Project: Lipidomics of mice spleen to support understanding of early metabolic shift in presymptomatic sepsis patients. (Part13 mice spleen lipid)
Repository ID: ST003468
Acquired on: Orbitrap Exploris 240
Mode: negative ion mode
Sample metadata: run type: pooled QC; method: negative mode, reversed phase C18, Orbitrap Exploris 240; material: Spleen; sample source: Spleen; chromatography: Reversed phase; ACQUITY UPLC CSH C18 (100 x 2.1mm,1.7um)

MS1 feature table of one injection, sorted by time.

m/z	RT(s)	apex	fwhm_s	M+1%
1086.145	148	3.4e5	4	-
660.000	148	2.1e6	5	52
663.995	148	7.8e5	5	33
547.092	151	1.7e6	5	38
576.046	151	3.5e5	4	29
566.017	152	7.6e5	4	39
555.988	152	5.5e5	4	40
759.072	152	3.1e5	8	66
729.995	153	8.3e5	7	56
700.020	153	6.7e5	5	65
681.096	153	5.5e5	5	58
710.049	153	5.2e5	5	-
740.024	153	3.6e5	8	47
711.073	154	7.0e5	12	48
210.950	154	6.2e5	26	-
256.955	154	5.6e5	26	-
719.966	154	4.4e5	7	52
755.115	154	3.1e5	7	-
774.039	155	3.2e5	14	66
619.950	156	6.0e5	4	37
579.060	156	3.9e5	4	52
607.923	156	3.6e5	5	43
625.984	157	2.0e6	4	43
615.955	157	1.8e6	4	42
636.012	157	7.5e5	4	46
605.926	157	3.1e5	4	42
547.092	158	1.1e6	6	38
566.017	158	5.5e5	7	35
555.988	158	4.2e5	7	37
673.026	159	7.1e5	5	-
680.057	160	9.6e5	5	57
785.093	161	8.9e5	4	56
805.993	161	7.3e5	4	66
787.067	161	6.3e5	5	65
797.961	161	6.2e5	4	65
795.964	161	5.5e5	5	70
833.073	161	5.2e5	5	54
841.969	161	3.4e5	5	57
734.095	161	3.4e5	5	69
707.076	161	3.0e5	4	69
